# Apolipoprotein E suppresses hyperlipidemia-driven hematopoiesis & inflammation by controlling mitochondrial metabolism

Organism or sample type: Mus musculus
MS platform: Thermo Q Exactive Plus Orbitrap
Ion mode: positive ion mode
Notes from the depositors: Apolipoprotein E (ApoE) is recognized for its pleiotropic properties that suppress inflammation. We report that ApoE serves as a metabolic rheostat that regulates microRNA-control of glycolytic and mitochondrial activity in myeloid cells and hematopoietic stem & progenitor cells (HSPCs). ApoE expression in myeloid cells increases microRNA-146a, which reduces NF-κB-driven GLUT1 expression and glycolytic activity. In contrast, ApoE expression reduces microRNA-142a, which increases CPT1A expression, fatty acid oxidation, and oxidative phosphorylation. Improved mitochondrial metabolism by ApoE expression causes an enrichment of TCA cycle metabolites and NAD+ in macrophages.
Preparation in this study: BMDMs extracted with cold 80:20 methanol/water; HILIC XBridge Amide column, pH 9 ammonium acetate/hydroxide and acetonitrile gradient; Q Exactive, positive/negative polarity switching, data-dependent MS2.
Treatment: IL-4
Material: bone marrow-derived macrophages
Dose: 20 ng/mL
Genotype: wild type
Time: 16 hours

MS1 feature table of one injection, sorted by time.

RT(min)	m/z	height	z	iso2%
10.21	269.162	7.0e5	-	-
10.21	432.965	5.5e5	-	-
10.21	709.041	4.6e5	-	-
10.21	803.520	3.3e5	-	-
10.21	173.030	3.2e5	-	-
10.21	731.995	3.2e5	-	-
10.21	772.995	3.0e5	-	-
10.21	436.080	2.9e5	-	-
10.21	224.186	2.7e5	-	-
10.21	66.445	2.5e5	-	-
10.24	229.025	8.0e5	-	-
10.24	251.033	3.1e5	-	-
10.24	105.055	2.2e5	-	-
10.24	313.999	2.0e5	-	-
10.27	790.041	1.4e6	1	-
10.27	432.973	1.1e6	-	-
10.27	858.029	1.0e6	1	-
10.27	768.520	7.5e5	-	-
10.27	734.527	6.7e5	-	-
10.27	645.517	5.0e5	-	-
10.27	268.967	3.0e5	-	-
10.27	133.105	2.6e5	-	-
10.29	776.026	1.4e6	1	-
10.29	872.044	9.3e5	-	-
10.29	652.525	7.8e5	-	-
10.29	775.527	6.2e5	-	-
10.29	727.519	6.2e5	-	-
10.29	816.529	5.4e5	-	-
10.29	809.521	5.3e5	-	-
10.29	611.523	5.1e5	-	-
10.29	406.132	3.9e5	-	-
10.29	328.044	3.8e5	-	-
10.29	161.030	3.5e5	-	-
10.29	74.096	1.9e5	-	-
10.29	433.342	1.7e5	-	-
10.29	62.486	1.7e5	-	-
10.32	432.980	8.3e5	-	-
10.32	693.524	6.1e5	-	-
10.35	272.006	4.7e5	-	-
10.35	384.074	3.7e5	-	-
10.38	391.121	6.3e5	-	-
10.38	191.029	5.1e5	-	-
10.38	63.997	4.5e5	-	-
10.38	104.953	4.2e5	-	-
10.38	268.837	4.1e5	-	-
10.38	466.077	3.3e5	-	-
10.38	548.080	3.2e5	-	-
10.38	350.759	2.5e5	-	-
10.40	378.069	1.1e6	-	-
10.40	359.091	8.8e5	-	-
10.40	669.009	6.7e5	-	-
10.40	207.014	5.7e5	-	-
10.40	230.038	5.6e5	-	-
10.40	312.040	5.4e5	-	-
10.40	464.117	3.4e5	-	-
10.40	476.046	3.1e5	-	-
10.40	331.002	3.0e5	-	-
10.40	123.003	2.6e5	-	-
10.40	371.020	2.6e5	-	-
10.40	66.783	1.6e5	-	-
10.43	763.037	1.3e6	-	-
10.43	804.039	1.2e6	2	-
10.43	148.034	9.4e5	-	-
10.43	104.071	7.7e5	-	-
10.43	845.541	6.2e5	-	-
10.43	266.955	3.7e5	-	-
10.43	185.810	3.5e5	-	-
10.43	192.038	2.5e5	-	-
10.46	681.036	1.4e6	2	-
10.46	441.094	1.1e6	-	-
10.46	558.031	9.7e5	-	-
10.46	64.014	9.2e5	-	-
10.46	605.101	8.8e5	-	-
10.46	769.105	7.5e5	-	-
10.46	642.056	5.7e5	-	-
10.46	302.074	5.3e5	-	-
10.46	710.010	5.2e5	-	-
10.46	694.150	5.2e5	-	-
10.46	727.584	5.2e5	-	-
10.46	553.169	5.1e5	-	-
10.46	449.645	5.1e5	-	-
10.46	490.646	4.3e5	-	-
10.46	522.577	3.9e5	-	-
10.46	295.025	3.5e5	-	-
10.46	886.543	3.3e5	-	-
10.46	171.076	3.2e5	-	-
10.46	289.018	2.9e5	-	-
10.48	722.036	1.6e6	2	-
10.48	772.109	1.5e6	1	-
10.48	602.557	1.2e6	2	-
10.48	523.098	1.0e6	-	-
10.48	207.207	9.4e5	-	-
10.48	687.103	9.0e5	-	-
10.48	612.149	8.8e5	-	-
10.48	232.067	8.4e5	-	-
10.48	643.558	7.5e5	-	-
10.48	724.061	7.1e5	-	-
10.48	628.007	6.8e5	-	-
10.48	520.554	6.0e5	-	-
10.48	221.019	5.6e5	-	-
10.48	186.902	5.6e5	-	-
10.48	560.053	5.4e5	-	-
10.48	851.108	5.4e5	-	-
10.48	806.063	5.2e5	-	-
10.48	645.581	4.6e5	-	-
10.48	587.007	4.4e5	-	-
10.48	792.012	4.2e5	-	-
10.48	751.009	3.8e5	-	-
10.48	70.022	1.6e5	-	-
10.51	845.035	1.3e6	-	-
10.51	530.146	1.1e6	-	-
10.51	854.112	9.0e5	-	-
10.51	684.559	8.2e5	2	-
10.51	561.555	7.6e5	2	-
10.51	725.560	7.1e5	-	-
10.51	886.042	7.1e5	-	-
10.51	640.536	6.7e5	-	-
10.51	807.563	6.5e5	-	-
10.51	599.034	6.4e5	2	-
10.51	168.100	6.4e5	-	-
10.51	766.561	6.3e5	2	-
10.51	604.579	5.5e5	-	-
10.51	101.071	2.1e5	-	-
10.54	763.539	9.0e5	-	-
10.54	433.029	6.1e5	-	-
10.54	178.059	4.7e5	-	-
10.54	268.967	3.5e5	-	-
10.54	245.958	3.2e5	-	-
10.54	157.170	2.6e5	-	-
10.54	517.032	2.5e5	-	-
10.54	198.975	2.3e5	-	-
10.54	610.056	2.1e5	-	-
10.57	64.022	5.4e5	-	-
10.57	146.025	4.9e5	-	-
10.57	364.047	4.7e5	-	-
10.57	848.564	3.8e5	-	-
10.57	644.059	2.9e5	-	-
10.57	341.031	2.2e5	-	-
10.59	396.023	1.2e6	-	-
10.59	200.041	7.6e5	-	-
10.59	177.014	7.1e5	-	-
10.59	280.998	6.8e5	-	-
10.59	724.033	5.9e5	-	-
10.59	858.991	4.3e5	-	-
10.59	334.970	4.0e5	-	-
10.59	637.505	3.0e5	-	-
10.59	250.103	2.1e5	-	-
10.62	637.003	1.1e6	-	-
10.62	841.003	8.5e5	-	-
10.62	842.008	7.7e5	-	-
10.62	204.025	7.4e5	-	-
10.62	198.996	6.7e5	-	-
10.62	156.077	5.8e5	-	-
10.62	806.036	4.8e5	-	-
10.62	418.989	4.2e5	-	-
10.62	252.968	3.8e5	-	-
10.62	363.001	3.8e5	-	-
10.62	72.081	3.4e5	-	-
10.62	527.007	2.8e5	-	-
10.62	883.009	2.5e5	-	-
10.62	251.033	2.4e5	-	-
10.65	560.028	9.3e5	-	-
10.65	514.968	9.0e5	-	-
10.65	642.031	8.3e5	-	-
10.65	719.007	7.3e5	2	-
10.65	801.009	6.0e5	-	-
10.65	446.051	3.3e5	-	-
10.65	282.044	3.2e5	-	-
10.65	742.524	2.9e5	-	-
10.65	246.033	1.6e5	-	-
10.68	478.026	1.1e6	-	-
10.68	146.013	5.9e5	-	-
10.68	600.019	5.1e5	-	-
10.68	518.015	4.9e5	-	-
10.68	528.053	3.5e5	-	-
10.68	105.083	3.1e5	-	-
10.68	166.017	1.7e5	-	-
10.70	526.988	1.4e6	-	-
10.70	269.164	6.8e5	-	-
10.70	872.493	4.2e5	-	-
10.70	810.001	3.3e5	-	-
10.73	160.133	8.5e5	-	-
10.73	105.032	7.7e5	-	-
10.73	831.993	3.7e5	-	-
10.73	573.992	3.2e5	-	-
10.73	351.247	3.1e5	-	-
10.73	680.518	3.0e5	-	-
10.73	224.186	3.0e5	-	-
10.73	268.962	2.9e5	-	-
10.73	327.960	2.7e5	-	-
10.76	691.495	3.1e5	-	-
10.76	84.668	1.4e5	-	-
10.81	216.063	1.0e6	-	-
10.84	506.036	1.5e6	1	-
10.84	670.042	8.0e5	-	-
10.84	756.529	3.2e5	-	-
10.87	708.488	7.4e5	-	-
10.87	752.043	5.9e5	-	-
10.87	432.965	5.5e5	-	-
10.87	866.978	5.4e5	-	-
10.87	269.049	5.4e5	-	-
10.87	268.971	5.3e5	-	-
10.87	187.025	5.3e5	-	-
10.87	105.004	5.1e5	-	-
10.87	854.997	4.4e5	-	-
10.87	834.046	4.2e5	-	-
10.87	674.526	3.1e5	-	-
10.87	797.531	2.9e5	-	-
10.87	650.494	2.6e5	-	-
10.87	105.072	1.6e5	-	-
10.89	690.993	1.1e6	-	-
10.89	588.039	9.6e5	-	-
10.89	721.018	9.0e5	-	-
10.89	350.757	3.4e5	-	-
10.89	268.944	3.0e5	-	-
10.89	186.927	1.7e5	-	-
10.89	105.105	1.7e5	-	-
10.92	789.990	1.6e6	1	-
10.92	803.020	1.1e6	-	-
10.92	871.993	9.9e5	-	-
10.92	626.486	9.3e5	2	-
10.92	456.966	7.6e5	-	-
10.92	268.948	7.1e5	-	-
10.92	514.967	7.0e5	-	-
10.92	186.967	6.6e5	-	-
10.92	585.986	6.6e5	-	-
10.92	474.006	6.4e5	-	-
10.92	544.484	6.2e5	2	-
10.92	268.836	5.9e5	-	-
10.92	186.901	5.8e5	-	-
10.92	527.490	5.5e5	-	-
10.92	104.980	5.5e5	-	-
10.92	851.003	2.6e5	-	-
10.92	269.460	2.5e5	-	-
10.92	187.263	2.4e5	-	-
10.92	814.498	2.3e5	-	-
10.92	66.444	2.3e5	-	-
10.92	621.974	2.2e5	-	-
10.95	567.989	1.5e6	2	-
10.95	66.333	1.4e6	-	-
10.95	84.557	1.2e6	-	-
10.95	608.991	1.1e6	-	-
10.95	67.248	9.0e5	-	-
10.95	731.994	8.0e5	-	-
10.95	790.492	7.4e5	2	-
10.95	708.988	5.8e5	-	-
10.95	803.520	5.0e5	-	-
10.95	682.020	5.0e5	-	-
10.95	147.016	4.3e5	-	-
10.95	679.071	3.4e5	-	-
10.95	190.003	2.8e5	-	-
10.95	636.973	2.3e5	-	-
10.95	128.071	2.2e5	-	-
10.95	62.486	1.9e5	-	-
10.95	70.889	1.4e5	-	-
10.97	105.046	9.5e5	-	-
10.97	515.048	8.9e5	-	-
10.97	105.032	6.4e5	-	-
10.97	146.025	4.9e5	-	-
10.97	433.344	2.6e5	-	-
10.97	831.991	2.5e5	-	-
10.97	93.779	1.1e5	-	-
11.00	680.990	2.7e5	-	-
11.00	392.028	2.7e5	-	-
11.03	105.002	4.1e5	-	-
11.03	62.982	2.1e5	-	-
11.03	105.021	1.4e5	-	-
11.06	856.524	1.5e6	2	-
11.06	610.515	1.5e6	2	-
11.06	569.514	1.0e6	-	-
11.06	652.018	9.6e5	-	-
11.06	274.027	8.7e5	-	-
11.06	487.026	8.1e5	-	-
11.06	733.034	7.7e5	-	-
11.06	64.035	7.5e5	-	-
11.06	651.031	6.9e5	-	-
11.06	721.492	5.6e5	-	-
11.06	130.050	5.6e5	-	-
11.06	829.028	5.4e5	-	-
11.06	64.023	5.2e5	-	-
11.06	747.024	5.1e5	-	-
11.06	598.490	3.7e5	-	-
11.06	581.495	3.7e5	-	-
11.06	105.083	3.2e5	-	-
11.06	870.529	2.5e5	-	-
11.06	786.501	2.4e5	-	-
11.06	60.223	2.2e5	-	-
11.08	405.023	1.0e6	-	-
11.08	266.955	9.1e5	-	-
11.08	233.051	9.0e5	-	-
11.08	185.810	8.6e5	-	-
11.08	255.033	8.3e5	-	-
11.08	775.022	8.2e5	2	-
11.08	188.193	7.9e5	-	-
11.08	815.037	6.3e5	-	-
11.08	383.041	6.0e5	-	-
11.08	569.029	5.3e5	-	-
11.08	63.778	5.2e5	-	-
11.08	361.060	5.0e5	-	-
11.08	639.491	4.2e5	-	-
11.08	622.495	3.7e5	-	-
11.08	64.070	2.0e5	-	-
11.11	692.518	1.6e6	2	-
11.11	187.009	8.7e5	-	-
11.11	680.490	5.1e5	-	-
11.11	540.493	3.2e5	-	-
11.11	897.527	3.2e5	-	-
11.11	528.513	3.1e5	-	-
11.11	106.971	1.8e5	-	-
11.14	105.046	8.6e5	-	-
11.14	803.493	3.9e5	-	-
11.14	650.493	3.7e5	-	-
11.14	598.991	2.4e5	-	-
11.14	202.181	2.0e5	-	-
11.16	104.996	1.4e6	-	-
11.16	64.021	4.3e5	-	-
11.16	269.045	3.7e5	-	-
11.16	855.500	2.8e5	-	-
11.16	244.046	1.5e5	-	-
11.19	374.963	1.6e6	-	-
11.19	597.512	1.2e6	-	-
11.19	585.485	8.9e5	-	-
11.19	667.487	7.0e5	-	-
11.19	813.996	5.6e5	-	-
11.19	764.024	4.8e5	-	-
11.19	816.524	3.6e5	-	-
11.19	846.025	3.4e5	-	-
11.19	171.149	2.7e5	-	-
11.19	432.667	2.6e5	-	-
11.19	551.332	2.5e5	-	-
11.19	145.952	1.9e5	-	-
11.22	830.991	1.2e6	-	-
11.22	620.971	1.0e6	-	-
11.22	649.991	9.9e5	-	-
11.22	186.899	8.4e5	-	-
11.22	63.997	8.1e5	-	-
11.22	784.977	8.0e5	-	-
11.22	268.832	7.0e5	-	-
11.22	66.445	2.7e5	-	-
11.22	350.927	2.1e5	-	-
11.25	104.952	6.7e5	-	-
11.25	732.496	4.1e5	-	-
11.25	228.983	3.9e5	-	-
11.25	769.001	3.8e5	-	-
11.25	573.992	3.4e5	-	-
11.25	105.055	2.5e5	-	-
11.25	90.977	1.9e5	-	-
11.25	84.668	1.6e5	-	-
11.27	708.488	7.3e5	2	-
11.27	831.493	6.0e5	-	-
11.27	185.818	4.9e5	-	-
11.27	762.519	3.6e5	-	-
11.30	269.018	1.1e6	-	-
11.30	538.969	1.1e6	-	-
11.30	608.991	9.9e5	2	-
11.30	282.978	9.8e5	-	-
11.30	772.995	9.3e5	-	-
11.30	446.984	5.1e5	-	-
11.30	528.987	4.6e5	-	-
11.30	691.494	3.7e5	-	-
11.30	872.994	3.6e5	-	-
11.30	850.518	3.1e5	-	-
11.30	351.253	3.1e5	-	-
11.30	449.982	2.9e5	-	-
11.30	728.001	2.5e5	-	-
11.30	433.349	2.0e5	-	-
11.30	814.497	1.8e5	-	-
11.30	70.889	1.6e5	-	-
11.33	702.973	9.5e5	-	-
11.33	200.975	8.7e5	-	-
11.33	749.489	8.2e5	-	-
11.33	187.093	7.6e5	-	-
11.33	364.981	6.9e5	-	-
11.33	105.033	6.6e5	-	-
11.33	187.023	4.9e5	-	-
11.33	890.515	4.7e5	-	-
11.33	610.988	4.4e5	-	-
11.33	837.486	2.2e5	-	-
11.36	767.512	1.3e6	2	-
11.36	808.514	1.3e6	2	-
11.36	269.168	7.4e5	-	-
11.36	434.985	4.0e5	-	-
11.36	500.992	3.4e5	-	-
11.36	105.083	3.1e5	-	-
11.36	485.987	2.6e5	-	-
11.36	755.486	2.4e5	-	-
11.36	105.543	2.4e5	-	-
11.36	392.028	2.0e5	-	-
11.36	62.486	1.8e5	-	-
11.36	293.963	1.5e5	-	-
11.38	726.512	1.5e6	2	-
11.38	685.510	1.5e6	-	-
11.38	104.996	1.5e6	-	-
11.38	603.509	1.1e6	2	-
11.38	849.515	1.1e6	-	-
11.38	516.987	7.2e5	-	-
11.38	266.964	6.5e5	-	-
11.38	271.056	6.4e5	-	-
11.38	185.816	6.1e5	-	-
11.38	188.186	5.7e5	-	-
